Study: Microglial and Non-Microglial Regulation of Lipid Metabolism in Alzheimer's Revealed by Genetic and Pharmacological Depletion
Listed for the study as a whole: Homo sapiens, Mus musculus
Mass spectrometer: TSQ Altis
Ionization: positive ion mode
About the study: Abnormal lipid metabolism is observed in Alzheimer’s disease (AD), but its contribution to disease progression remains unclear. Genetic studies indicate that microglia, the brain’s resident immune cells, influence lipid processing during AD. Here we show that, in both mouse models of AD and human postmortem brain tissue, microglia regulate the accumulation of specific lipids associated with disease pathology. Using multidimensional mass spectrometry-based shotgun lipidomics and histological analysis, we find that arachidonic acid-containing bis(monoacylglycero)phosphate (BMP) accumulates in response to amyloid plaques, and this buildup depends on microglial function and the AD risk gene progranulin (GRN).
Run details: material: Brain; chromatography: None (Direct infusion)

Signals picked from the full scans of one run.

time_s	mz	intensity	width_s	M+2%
2	953.1	2.4e5	4	-
3	603.7	3.5e5	6	-
3	886.0	2.7e5	5	-
4	642.8	3.4e5	8	-
5	729.0	3.4e5	6	-
5	507.6	3.3e5	6	-
5	996.0	3.5e5	3	-
5	978.9	3.5e5	4	-
5	950.2	3.5e5	5	-
5	615.8	2.3e5	7	-
6	667.8	3.7e5	8	-
6	630.1	3.6e5	9	-
6	620.8	3.4e5	8	-
6	641.9	3.2e5	3	-
6	672.9	3.0e5	7	-
7	846.2	3.7e5	4	-
7	953.6	3.1e5	7	-
7	656.7	2.7e5	4	-
8	667.4	3.5e5	13	-
8	910.0	3.7e5	10	-
8	578.3	3.1e5	6	-
8	584.6	3.0e5	4	-
8	831.9	2.5e5	7	-
8	828.8	2.3e5	6	-
9	652.7	3.7e5	8	-
9	971.6	3.7e5	11	-
9	530.8	3.6e5	5	-
9	771.9	3.1e5	4	-
10	713.8	3.4e5	9	-
10	585.7	2.8e5	4	-
10	622.0	2.6e5	7	-
10	972.1	3.7e5	17	-
10	645.1	3.3e5	6	-
11	579.5	3.3e5	5	-
11	659.5	3.3e5	7	-
11	942.3	3.6e5	8	-
11	582.5	3.6e5	2	-
11	650.0	3.6e5	12	-
11	933.4	3.4e5	10	-
11	709.8	2.9e5	10	-
11	519.8	2.7e5	9	-
12	990.0	3.6e5	3	-
12	689.4	3.7e5	13	-
12	891.2	3.6e5	7	-
12	640.9	3.6e5	10	-
12	858.5	3.6e5	11	-
12	964.3	3.5e5	4	-
12	973.2	3.4e5	7	-
12	555.8	3.3e5	11	-
12	936.1	3.1e5	8	-
13	689.9	3.7e5	10	-
13	518.4	3.5e5	8	-
13	602.8	3.4e5	7	-
13	570.1	3.0e5	3	-
13	866.0	2.8e5	5	-
14	602.1	3.0e5	8	-
14	581.7	2.8e5	12	-
14	844.0	3.6e5	3	-
14	933.7	3.5e5	8	-
14	729.9	3.4e5	11	-
14	720.3	3.0e5	12	-
14	610.6	2.5e5	5	-
15	773.1	3.7e5	5	-
15	942.7	3.6e5	3	-
15	645.4	3.6e5	3	-
15	554.3	3.5e5	24	-
15	659.8	3.2e5	7	-
15	875.9	3.0e5	7	-
15	557.8	2.9e5	7	-
15	594.2	3.6e5	9	-
15	656.1	3.6e5	15	-
15	978.7	3.6e5	22	-
15	909.8	3.5e5	5	-
15	987.4	3.3e5	3	-
15	627.5	3.0e5	8	-
15	671.7	2.8e5	5	-
15	684.9	2.7e5	5	-
16	624.6	3.7e5	18	-
16	545.7	3.6e5	4	-
16	929.1	3.1e5	4	-
16	517.8	3.1e5	7	-
16	609.6	3.7e5	6	-
16	703.5	3.7e5	7	-
16	672.2	3.7e5	10	-
16	543.0	3.1e5	3	-
17	625.6	3.7e5	16	-
17	984.0	3.6e5	5	-
17	673.2	3.4e5	4	-
17	863.3	3.3e5	5	-
17	505.6	2.2e5	3	-
17	717.0	3.6e5	4	-
17	752.1	3.6e5	3	-
17	621.8	3.5e5	5	-
17	622.8	3.2e5	5	-
17	698.8	3.1e5	4	-
17	684.8	3.0e5	10	-
18	597.9	3.3e5	6	-
18	534.8	3.7e5	24	-
18	699.1	3.7e5	7	-
18	689.0	3.1e5	10	-
19	528.2	3.3e5	26	-
19	704.1	3.0e5	11	-
19	552.0	3.0e5	15	-
19	587.3	3.7e5	6	-
19	676.4	3.6e5	23	-
19	991.9	3.6e5	4	-
19	934.1	3.1e5	5	-
19	504.2	2.3e5	4	-
20	862.0	3.7e5	3	-
20	685.8	3.6e5	17	-
20	863.7	3.5e5	13	-
20	844.1	3.1e5	3	-
20	955.5	3.7e5	8	-
20	664.8	3.7e5	10	-
20	579.1	3.5e5	20	-
20	653.2	3.4e5	4	-
20	665.9	3.4e5	28	-
20	642.8	3.4e5	5	-
20	674.1	3.4e5	14	-
21	643.7	3.6e5	23	-
21	914.1	3.5e5	14	-
21	906.9	3.7e5	4	-
21	570.4	3.6e5	40	-
21	602.8	3.4e5	6	-
21	689.3	3.1e5	9	-
21	560.2	3.1e5	21	-
21	646.3	3.1e5	4	-
22	828.0	3.7e5	5	-
22	686.3	3.7e5	19	-
22	937.5	3.6e5	26	-
22	977.5	3.6e5	5	-
22	655.3	3.6e5	4	-
22	666.9	3.4e5	12	-
22	614.6	3.1e5	5	-
22	949.6	3.7e5	4	-
22	535.9	3.7e5	34	-
22	622.7	3.7e5	6	-
22	893.8	3.5e5	5	-
22	744.2	3.4e5	6	-
22	645.2	3.1e5	7	-
22	645.8	3.1e5	22	-
22	727.9	3.0e5	10	-
22	665.2	2.8e5	10	-
23	956.2	3.7e5	16	-
23	858.9	3.4e5	2	-
23	504.7	3.1e5	7	-
23	555.8	2.7e5	13	-
23	567.8	2.6e5	8	-
23	667.2	3.7e5	5	-
23	589.9	3.5e5	16	-
23	654.4	3.4e5	5	-
23	690.3	3.2e5	14	-
23	635.1	3.0e5	6	-
23	592.7	2.9e5	15	-
23	526.7	2.4e5	7	-
23	514.3	2.3e5	5	-
24	675.7	3.7e5	12	-
24	733.0	3.7e5	9	-
24	913.0	3.5e5	6	-
24	717.7	3.5e5	2	-
24	871.7	3.5e5	14	-
24	900.0	3.4e5	12	-
24	863.2	3.3e5	5	-
24	670.8	3.3e5	3	-
24	541.3	3.0e5	5	-
24	536.6	2.9e5	8	-
24	718.9	2.8e5	7	-
24	513.5	2.5e5	4	-
24	713.9	2.3e5	5	-
24	708.1	3.5e5	11	-
24	624.0	3.2e5	20	-
24	656.4	3.0e5	12	-
24	590.9	3.0e5	4	-
24	585.5	3.0e5	5	-
24	849.9	2.8e5	7	-
25	597.4	3.6e5	3	-
25	732.0	3.4e5	10	-
25	648.8	3.7e5	14	-
25	904.9	3.3e5	3	-
25	539.8	3.3e5	5	-
25	640.2	3.1e5	9	-
25	521.2	2.8e5	7	-
25	628.7	2.6e5	3	-
26	907.3	3.7e5	12	-
26	939.9	3.7e5	14	-
26	890.0	3.7e5	9	-
26	543.0	3.4e5	22	-
26	571.7	2.8e5	10	-
26	918.9	3.6e5	8	-
26	869.1	3.1e5	5	-
26	630.3	2.9e5	7	-
26	700.8	2.1e5	3	-
27	573.9	3.7e5	4	-
27	560.5	2.8e5	7	-
27	666.4	2.8e5	5	-
27	994.8	3.5e5	20	-
27	562.8	3.4e5	10	-
27	685.3	3.3e5	7	-
27	564.4	3.1e5	7	-
27	557.5	3.1e5	9	-
27	552.4	2.9e5	8	-
27	627.5	2.8e5	8	-
27	602.5	2.6e5	2	-
28	664.4	3.4e5	6	-
28	621.4	3.3e5	11	-
28	860.6	3.3e5	4	-
28	678.2	3.2e5	4	-
28	614.9	2.8e5	4	-
28	718.4	2.7e5	7	-
28	559.7	2.5e5	5	-
28	568.3	3.7e5	12	-
28	616.2	3.7e5	10	-
28	640.8	3.1e5	6	-
28	666.7	2.7e5	8	-
28	713.6	2.4e5	5	-
29	620.8	3.6e5	13	-
29	524.7	2.5e5	6	-
29	842.9	3.7e5	3	-
29	600.0	2.9e5	4	-
29	506.4	2.4e5	5	-
30	748.9	3.4e5	4	-
30	643.0	3.0e5	8	-
30	936.1	2.9e5	3	-
30	534.1	2.9e5	4	-
30	656.1	2.3e5	5	-
30	646.1	3.7e5	10	-
30	996.0	3.5e5	7	-
30	558.5	3.0e5	5	-
31	993.1	3.7e5	12	-
31	856.2	3.7e5	5	-
31	950.1	3.2e5	4	-
31	518.1	3.2e5	20	-
31	549.8	2.9e5	9	-
31	516.0	2.7e5	6	-
31	541.1	2.5e5	4	-
31	655.2	2.4e5	5	-
31	506.0	2.0e5	9	-
31	904.7	3.7e5	4	-
31	577.2	3.6e5	23	-
31	990.3	3.4e5	24	-
31	879.1	3.4e5	8	-
31	898.7	3.3e5	7	-
31	584.6	3.1e5	6	-
32	978.3	3.7e5	23	-
32	902.3	3.5e5	7	-
32	874.9	3.4e5	7	-
32	596.9	3.2e5	4	-
32	641.4	3.2e5	9	-
32	593.4	3.1e5	5	-
32	611.4	2.6e5	5	-
32	877.1	3.7e5	17	-
32	750.0	3.5e5	6	-
32	659.7	3.4e5	10	-
32	676.9	2.8e5	9	-
32	933.8	2.8e5	3	-
33	646.9	3.4e5	4	-
33	556.4	3.4e5	8	-
33	628.1	3.4e5	21	-
33	604.9	3.4e5	3	-
33	699.8	3.3e5	7	-
33	599.6	3.2e5	10	-
33	510.5	3.1e5	3	-
33	851.8	3.0e5	5	-
33	702.2	1.6e5	4	-
33	961.2	3.6e5	4	-
33	938.5	3.3e5	6	-
33	747.1	3.3e5	4	-
33	638.2	3.2e5	12	-
33	567.5	2.9e5	4	-
33	514.9	2.5e5	4	-
33	628.7	2.5e5	7	-
33	612.7	2.2e5	5	-
34	558.9	3.6e5	6	-
34	965.3	3.3e5	5	-
34	514.0	2.3e5	8	-
34	976.5	3.5e5	16	-
34	921.3	3.4e5	3	-
34	660.5	3.1e5	12	-
34	703.3	2.8e5	5	-
35	831.2	3.7e5	5	-
35	512.6	3.4e5	9	-
35	935.3	3.0e5	4	-
35	677.7	2.8e5	7	-
35	861.9	2.8e5	4	-
35	991.8	2.6e5	4	-
35	967.7	3.7e5	6	-
35	654.1	3.6e5	5	-
35	665.8	3.5e5	9	-
35	925.1	3.5e5	9	-
35	716.1	3.4e5	6	-
35	703.5	3.4e5	23	-
36	637.7	3.5e5	8	-
36	729.5	3.3e5	16	-
36	667.4	3.1e5	17	-
36	989.2	2.4e5	7	-
36	908.1	3.4e5	7	-
36	850.1	3.0e5	4	-
36	954.9	2.9e5	5	-
36	513.6	2.7e5	8	-
36	531.6	2.7e5	9	-
36	581.9	2.5e5	13	-
37	632.4	3.7e5	15	-
37	551.8	3.6e5	10	-
37	619.7	3.0e5	12	-
37	672.0	2.9e5	10	-
37	688.9	2.9e5	4	-
37	664.0	2.9e5	14	-
37	689.6	2.7e5	7	-
37	571.0	2.5e5	6	-
37	623.8	3.7e5	7	-
37	986.5	3.6e5	9	-
37	655.5	3.1e5	22	-
37	659.7	3.0e5	3	-
37	640.4	2.7e5	6	-
37	507.9	2.6e5	9	-
38	709.4	3.3e5	4	-
38	713.9	2.6e5	9	-
38	859.0	2.4e5	3	-
38	554.3	3.2e5	6	-
38	641.8	3.0e5	4	-
38	571.6	3.0e5	12	-
38	628.4	2.9e5	6	-
38	641.0	2.8e5	9	-
38	646.1	2.7e5	4	-
38	543.9	2.7e5	6	-
39	520.6	3.6e5	3	-
39	935.8	3.3e5	10	-
39	660.1	3.2e5	7	-
39	926.5	3.2e5	8	-
39	702.8	3.0e5	12	-
39	686.3	3.0e5	16	-
39	514.4	2.1e5	5	-
39	869.2	3.6e5	10	-
39	914.8	3.3e5	3	-
39	827.9	3.2e5	6	-
39	706.1	3.2e5	3	-
39	609.8	3.1e5	19	-
39	570.6	3.1e5	5	-
39	581.8	2.4e5	5	-
40	685.5	3.7e5	10	-
40	664.8	3.4e5	16	-
40	673.9	3.3e5	9	-
40	559.9	2.9e5	12	-
40	604.1	2.9e5	5	-
40	583.7	2.9e5	11	-
40	744.1	2.8e5	3	-
40	514.9	2.8e5	5	-
40	630.5	2.6e5	4	-
40	539.7	2.5e5	4	-
40	871.9	3.4e5	4	-
40	714.8	3.4e5	5	-
40	644.2	3.1e5	12	-
40	610.3	2.8e5	6	-
40	550.1	2.5e5	9	-
41	831.3	3.7e5	4	-
41	916.7	3.7e5	3	-
41	954.2	3.3e5	9	-
41	578.4	3.2e5	8	-
41	568.0	3.0e5	5	-
41	546.6	2.7e5	13	-
41	956.1	2.5e5	4	-
41	943.3	3.7e5	4	-
41	560.5	3.3e5	12	-
41	691.2	3.1e5	18	-
41	690.4	3.0e5	3	-
41	568.9	2.9e5	4	-
42	593.0	3.7e5	15	-
42	515.4	3.7e5	8	-
42	949.6	3.7e5	19	-
42	557.4	3.6e5	6	-
42	626.7	3.5e5	5	-
42	974.9	3.5e5	4	-
42	704.6	3.4e5	22	-
42	666.1	3.4e5	13	-
42	659.4	3.4e5	8	-
42	535.7	3.1e5	13	-
42	881.8	3.1e5	4	-
42	587.9	3.1e5	18	-
42	851.1	2.9e5	4	-
42	612.2	2.9e5	11	-
42	900.0	2.7e5	4	-
42	645.6	3.6e5	7	-
42	994.2	3.6e5	4	-
42	601.6	3.6e5	14	-
42	720.7	3.5e5	10	-
42	689.6	3.4e5	269	-
42	628.9	3.2e5	4	-
42	685.2	3.1e5	10	-
42	641.3	2.9e5	6	-
43	715.4	3.7e5	20	-
43	576.7	3.6e5	8	-
43	580.2	3.2e5	18	-
43	650.0	3.1e5	8	-
43	610.7	2.6e5	5	-
43	634.8	3.7e5	5	-
43	863.2	3.6e5	14	-
43	587.0	3.5e5	10	-
43	649.1	3.4e5	10	-
43	948.4	3.4e5	2	-
43	918.0	3.1e5	3	-
